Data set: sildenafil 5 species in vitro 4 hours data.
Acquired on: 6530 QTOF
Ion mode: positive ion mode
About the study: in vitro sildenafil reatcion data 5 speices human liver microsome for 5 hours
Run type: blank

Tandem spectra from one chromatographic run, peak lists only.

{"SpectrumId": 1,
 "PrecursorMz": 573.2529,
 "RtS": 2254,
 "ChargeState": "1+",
 "mz_values": [253.1031, 271.1107, 325.1256, 343.1368, 344.1430, 345.1469, 501.2302, 502.2356, 503.2304, 573.2507],
 "intensity_values": [22, 55, 43, 348, 48, 24, 112, 50, 21, 999]}

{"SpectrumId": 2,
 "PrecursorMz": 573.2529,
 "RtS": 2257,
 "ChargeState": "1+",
 "mz_values": [123.1172, 253.1039, 271.1137, 325.1240, 343.1352, 344.1359, 485.1930, 501.2336, 502.2295, 573.2514],
 "intensity_values": [26, 25, 107, 41, 252, 48, 22, 159, 20, 999]}

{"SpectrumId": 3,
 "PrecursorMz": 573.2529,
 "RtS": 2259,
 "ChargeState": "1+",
 "mz_values": [111.1111, 253.0988, 271.1123, 325.1198, 343.1359, 344.1390, 382.1298, 501.2325, 502.2345, 573.2498],
 "intensity_values": [17, 23, 46, 39, 374, 49, 19, 192, 43, 999]}

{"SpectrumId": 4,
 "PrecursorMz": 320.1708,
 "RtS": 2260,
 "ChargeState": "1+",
 "mz_values": [100.0465, 101.0482, 110.0707, 121.0257, 125.0543, 127.0721, 149.0270, 173.0294, 272.1139, 275.2517],
 "intensity_values": [999, 586, 155, 161, 319, 188, 539, 153, 119, 178]}

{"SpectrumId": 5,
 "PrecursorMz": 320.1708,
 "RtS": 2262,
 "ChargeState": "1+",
 "mz_values": [100.0481, 112.9952, 121.0241, 121.1032, 125.0602, 130.8928, 149.0178, 174.1326, 196.8882, 204.0967],
 "intensity_values": [999, 87, 62, 138, 189, 99, 111, 77, 69, 65]}

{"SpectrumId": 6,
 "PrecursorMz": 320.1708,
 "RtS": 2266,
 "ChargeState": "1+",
 "mz_values": [100.0462, 101.0491, 103.0495, 103.0686, 117.0736, 126.0586, 128.0624, 156.8853, 249.0918, 295.1334],
 "intensity_values": [999, 139, 164, 105, 105, 209, 154, 154, 121, 99]}

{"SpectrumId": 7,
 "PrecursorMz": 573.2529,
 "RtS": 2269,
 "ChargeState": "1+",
 "mz_values": [103.0354, 175.1511, 179.1724, 253.0981, 255.1715, 271.1147, 343.1368, 344.1422, 501.2281, 573.2524],
 "intensity_values": [27, 34, 35, 41, 36, 61, 218, 69, 149, 999]}

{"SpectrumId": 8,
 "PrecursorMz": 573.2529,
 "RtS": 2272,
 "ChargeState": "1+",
 "mz_values": [109.1037, 115.0782, 123.0772, 271.1138, 326.1305, 343.1364, 344.1392, 501.2354, 502.2272, 573.2499],
 "intensity_values": [69, 34, 37, 48, 40, 321, 77, 175, 65, 999]}

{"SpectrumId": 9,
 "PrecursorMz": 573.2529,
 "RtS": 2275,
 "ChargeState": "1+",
 "mz_values": [113.0559, 121.0201, 133.0903, 292.0370, 307.0487, 343.1348, 344.1409, 501.2331, 502.2452, 573.2542],
 "intensity_values": [66, 53, 105, 54, 70, 314, 84, 190, 69, 999]}

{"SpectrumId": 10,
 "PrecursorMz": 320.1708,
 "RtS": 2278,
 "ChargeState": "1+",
 "mz_values": [100.0477, 105.0709, 125.0576, 137.0895, 145.0956, 146.9684, 170.9602, 187.9098, 199.1108, 210.0406],
 "intensity_values": [999, 103, 243, 176, 175, 125, 149, 136, 185, 178]}

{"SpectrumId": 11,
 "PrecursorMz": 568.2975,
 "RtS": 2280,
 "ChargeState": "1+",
 "mz_values": [100.0472, 105.0687, 107.0843, 123.0778, 133.1071, 158.0505, 188.9478, 229.0463, 265.1572, 408.1615],
 "intensity_values": [999, 54, 57, 138, 47, 114, 52, 54, 75, 67]}

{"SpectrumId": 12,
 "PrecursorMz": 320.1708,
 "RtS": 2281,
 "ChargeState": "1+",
 "mz_values": [100.0490, 101.0501, 109.0276, 111.9690, 114.9161, 119.0843, 149.0164, 184.9221, 202.8968, 220.9257],
 "intensity_values": [999, 443, 471, 254, 148, 314, 296, 464, 434, 184]}

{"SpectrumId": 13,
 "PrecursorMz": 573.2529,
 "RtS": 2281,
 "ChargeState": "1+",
 "mz_values": [165.0463, 189.0548, 191.1714, 289.1186, 295.1504, 343.1373, 344.1344, 501.2269, 502.2328, 573.2524],
 "intensity_values": [92, 69, 71, 93, 85, 442, 152, 324, 137, 999]}

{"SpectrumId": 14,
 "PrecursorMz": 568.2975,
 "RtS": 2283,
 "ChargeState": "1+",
 "mz_values": [100.0474, 101.0497, 101.0856, 137.0881, 139.0087, 144.1082, 163.0332, 207.0756, 217.1454, 233.1334],
 "intensity_values": [999, 135, 55, 76, 50, 104, 68, 70, 102, 90]}

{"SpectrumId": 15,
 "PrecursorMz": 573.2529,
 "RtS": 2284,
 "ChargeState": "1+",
 "mz_values": [201.0377, 204.9178, 225.1743, 343.1389, 430.1562, 486.1888, 501.2294, 502.2320, 527.2519, 573.2553],
 "intensity_values": [80, 89, 80, 189, 71, 76, 202, 85, 98, 999]}

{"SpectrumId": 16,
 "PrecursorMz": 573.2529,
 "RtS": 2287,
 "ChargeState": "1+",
 "mz_values": [103.0357, 109.0673, 120.0866, 271.1198, 306.0135, 325.1188, 343.1382, 380.9333, 501.2170, 573.2524],
 "intensity_values": [146, 110, 110, 82, 80, 84, 169, 70, 87, 999]}

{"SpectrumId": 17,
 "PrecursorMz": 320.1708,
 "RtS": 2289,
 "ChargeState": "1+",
 "mz_values": [100.0480, 101.0502, 109.0682, 109.0992, 124.9410, 128.8761, 128.9041, 184.9081, 198.0547, 208.9020],
 "intensity_values": [999, 222, 165, 111, 121, 103, 62, 109, 113, 115]}

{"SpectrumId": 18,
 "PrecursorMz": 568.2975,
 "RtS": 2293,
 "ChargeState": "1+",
 "mz_values": [100.0487, 101.0578, 111.0419, 125.0568, 195.0583, 315.1584, 335.1538, 360.0219, 412.7581, 489.1311],
 "intensity_values": [999, 290, 189, 242, 257, 289, 236, 117, 114, 166]}

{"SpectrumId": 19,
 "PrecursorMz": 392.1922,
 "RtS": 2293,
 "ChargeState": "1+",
 "mz_values": [100.0453, 117.0541, 129.0296, 135.0536, 136.0668, 149.0162, 149.0618, 172.9306, 248.8769, 278.8571],
 "intensity_values": [703, 304, 340, 290, 895, 177, 195, 999, 356, 227]}

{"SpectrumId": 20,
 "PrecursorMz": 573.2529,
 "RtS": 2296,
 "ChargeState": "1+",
 "mz_values": [173.1213, 257.2325, 265.0703, 287.1347, 343.1281, 351.0998, 495.0262, 501.1419, 501.2196, 573.2507],
 "intensity_values": [112, 75, 53, 69, 374, 71, 48, 121, 199, 999]}

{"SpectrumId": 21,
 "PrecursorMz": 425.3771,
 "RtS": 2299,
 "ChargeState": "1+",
 "mz_values": [107.0824, 119.0835, 133.0982, 137.1282, 147.1195, 149.1292, 150.1359, 185.1328, 228.9867, 233.8540],
 "intensity_values": [376, 999, 367, 262, 555, 352, 274, 222, 559, 382]}

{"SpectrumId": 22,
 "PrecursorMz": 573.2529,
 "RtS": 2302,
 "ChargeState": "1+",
 "mz_values": [116.1096, 129.1021, 177.1122, 201.0891, 233.8994, 343.1330, 383.8610, 485.1710, 501.2478, 573.2540],
 "intensity_values": [155, 227, 384, 179, 243, 181, 126, 181, 329, 999]}

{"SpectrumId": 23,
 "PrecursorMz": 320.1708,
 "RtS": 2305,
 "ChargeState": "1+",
 "mz_values": [101.0552, 122.9412, 130.0667, 130.8679, 143.0112, 160.9096, 171.0648, 202.9082, 220.9328, 262.8867],
 "intensity_values": [559, 290, 282, 830, 795, 384, 999, 384, 275, 440]}

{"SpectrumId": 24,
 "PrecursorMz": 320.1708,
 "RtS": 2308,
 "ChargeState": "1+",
 "mz_values": [100.0501, 108.9677, 154.8877, 160.9857, 162.9029, 184.8961, 202.9110, 220.9162, 252.8266, 256.8332],
 "intensity_values": [814, 338, 276, 465, 246, 975, 999, 361, 458, 314]}

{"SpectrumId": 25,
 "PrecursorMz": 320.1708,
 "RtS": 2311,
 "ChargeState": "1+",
 "mz_values": [100.0485, 113.9620, 125.0605, 128.9448, 144.9584, 184.9019, 196.8645, 202.9049, 256.8515, 262.8781],
 "intensity_values": [273, 217, 253, 127, 242, 216, 143, 999, 264, 192]}

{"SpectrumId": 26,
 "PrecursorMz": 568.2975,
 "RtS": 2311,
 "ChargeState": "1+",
 "mz_values": [100.0446, 175.0304, 201.1100, 278.8083, 378.7760, 391.8272, 430.7938, 435.1569, 435.2130, 477.8561],
 "intensity_values": [999, 64, 64, 82, 101, 115, 93, 338, 112, 64]}

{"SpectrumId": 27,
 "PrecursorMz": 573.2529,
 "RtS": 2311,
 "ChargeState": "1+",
 "mz_values": [185.0925, 215.1283, 259.1393, 271.1210, 293.0849, 320.0351, 320.0728, 343.1292, 344.1337, 573.2571],
 "intensity_values": [476, 142, 116, 138, 224, 244, 131, 369, 309, 999]}

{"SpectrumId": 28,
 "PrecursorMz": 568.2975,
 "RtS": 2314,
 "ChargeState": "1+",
 "mz_values": [100.0464, 101.0567, 171.0659, 313.0449, 353.7127, 372.8897, 396.8780, 407.7644, 455.1314, 556.3868],
 "intensity_values": [999, 86, 417, 78, 87, 138, 142, 320, 179, 45]}

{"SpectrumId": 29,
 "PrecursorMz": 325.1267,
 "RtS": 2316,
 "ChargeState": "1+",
 "mz_values": [117.0008, 117.0406, 119.9375, 128.8704, 139.9893, 148.0206, 202.9052, 204.9154, 214.8645, 220.9208],
 "intensity_values": [237, 180, 174, 333, 182, 331, 999, 198, 317, 582]}

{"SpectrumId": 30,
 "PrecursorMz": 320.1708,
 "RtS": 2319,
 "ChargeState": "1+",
 "mz_values": [101.0423, 130.8673, 148.9237, 168.9605, 181.9130, 182.9245, 184.8970, 200.9334, 202.9040, 220.9142],
 "intensity_values": [236, 209, 247, 353, 305, 214, 234, 522, 999, 505]}

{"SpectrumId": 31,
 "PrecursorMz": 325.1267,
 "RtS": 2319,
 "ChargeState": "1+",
 "mz_values": [126.9880, 150.0459, 176.9474, 182.9362, 195.8879, 202.9122, 204.8701, 220.9020, 222.9320, 233.1696],
 "intensity_values": [191, 394, 183, 268, 245, 999, 204, 586, 251, 219]}

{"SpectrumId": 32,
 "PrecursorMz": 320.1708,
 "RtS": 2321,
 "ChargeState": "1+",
 "mz_values": [130.9366, 144.9153, 160.9065, 174.9258, 185.0534, 196.8662, 196.9085, 202.9043, 206.0612, 220.9100],
 "intensity_values": [83, 102, 191, 182, 78, 221, 84, 999, 152, 258]}

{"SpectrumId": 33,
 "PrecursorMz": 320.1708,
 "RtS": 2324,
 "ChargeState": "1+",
 "mz_values": [117.9727, 140.9539, 144.9119, 180.9658, 184.9011, 192.8904, 202.9099, 216.8801, 220.9173, 244.8800],
 "intensity_values": [122, 106, 250, 214, 449, 360, 999, 162, 318, 226]}

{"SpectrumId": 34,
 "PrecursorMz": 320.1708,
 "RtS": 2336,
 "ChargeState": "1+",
 "mz_values": [152.9516, 160.9107, 173.0060, 176.8646, 182.9345, 184.8946, 202.9063, 215.8712, 220.9160, 262.8760],
 "intensity_values": [226, 226, 301, 211, 126, 244, 999, 146, 901, 287]}

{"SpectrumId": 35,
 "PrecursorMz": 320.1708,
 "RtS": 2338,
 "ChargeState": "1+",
 "mz_values": [115.0353, 118.9174, 120.9530, 123.0236, 140.9573, 152.8962, 160.9119, 200.8814, 201.9278, 202.9070],
 "intensity_values": [999, 378, 269, 261, 336, 186, 330, 596, 230, 969]}

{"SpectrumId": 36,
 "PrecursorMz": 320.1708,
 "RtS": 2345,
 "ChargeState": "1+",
 "mz_values": [112.9099, 116.9431, 156.8833, 157.0275, 157.0603, 160.9216, 200.8223, 202.9030, 205.9271, 274.8333],
 "intensity_values": [434, 633, 195, 398, 999, 561, 572, 559, 199, 304]}

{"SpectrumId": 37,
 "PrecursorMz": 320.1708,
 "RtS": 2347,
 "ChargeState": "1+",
 "mz_values": [152.8994, 156.0535, 159.0214, 184.8943, 186.9120, 188.9303, 197.9401, 201.8752, 201.9419, 202.9083],
 "intensity_values": [240, 410, 249, 579, 404, 141, 330, 190, 103, 999]}

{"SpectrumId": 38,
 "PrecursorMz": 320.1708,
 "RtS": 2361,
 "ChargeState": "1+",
 "mz_values": [102.9097, 112.9675, 132.8843, 138.9978, 141.9448, 188.9145, 202.9032, 209.8748, 215.8616, 306.9664],
 "intensity_values": [76, 226, 285, 136, 32, 458, 999, 90, 171, 35]}

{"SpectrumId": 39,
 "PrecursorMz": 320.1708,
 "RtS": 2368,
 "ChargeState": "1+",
 "mz_values": [120.9078, 123.0461, 172.9263, 173.0028, 192.9386, 192.9933, 214.8597, 230.8678, 266.9319, 284.7709],
 "intensity_values": [550, 617, 999, 124, 541, 156, 565, 549, 168, 259]}

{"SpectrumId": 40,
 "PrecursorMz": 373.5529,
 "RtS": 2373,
 "mz_values": [108.0457, 136.0616, 137.0698, 169.9578, 175.9417, 177.9169, 180.8634, 202.9449, 291.8321, 298.8540],
 "intensity_values": [206, 999, 73, 145, 61, 87, 65, 176, 127, 73]}

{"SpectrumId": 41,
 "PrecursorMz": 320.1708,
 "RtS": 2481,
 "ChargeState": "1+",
 "mz_values": [122.9039, 134.0728, 152.9006, 158.9173, 188.9024, 190.9689, 198.9267, 202.9046, 218.9289, 316.3865],
 "intensity_values": [77, 314, 999, 438, 82, 201, 73, 599, 184, 215]}

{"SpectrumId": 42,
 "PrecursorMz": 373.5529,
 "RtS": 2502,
 "mz_values": [108.0422, 115.9816, 120.0340, 123.8946, 136.0569, 137.0680, 174.8762, 195.0283, 255.8484, 270.8203],
 "intensity_values": [281, 279, 319, 523, 999, 204, 206, 321, 220, 365]}

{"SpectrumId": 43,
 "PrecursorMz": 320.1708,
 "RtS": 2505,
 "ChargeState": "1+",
 "mz_values": [107.0189, 110.0598, 121.8938, 138.9676, 150.9060, 160.8983, 198.9293, 199.0271, 220.9119, 254.8844],
 "intensity_values": [134, 218, 383, 999, 309, 237, 733, 135, 966, 166]}

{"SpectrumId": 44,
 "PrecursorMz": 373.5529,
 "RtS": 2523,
 "mz_values": [108.0488, 119.0356, 130.9561, 136.0572, 146.0908, 192.9988, 214.8507, 274.8346, 312.7824, 319.7562],
 "intensity_values": [379, 396, 149, 690, 568, 136, 139, 220, 196, 999]}

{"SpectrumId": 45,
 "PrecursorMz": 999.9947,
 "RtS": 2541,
 "mz_values": [157.0674, 210.0164, 348.8554, 417.3419, 417.7451, 417.8973, 422.4507, 463.1178, 568.9334, 861.1252],
 "intensity_values": [27, 25, 32, 999, 117, 27, 40, 27, 28, 31]}

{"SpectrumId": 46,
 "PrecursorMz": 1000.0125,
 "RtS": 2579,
 "mz_values": [210.0175, 377.3419, 394.2745, 470.0821, 770.5345, 787.4842, 819.4659, 819.5430, 820.5635, 917.6705],
 "intensity_values": [680, 212, 213, 195, 999, 192, 498, 273, 489, 246]}
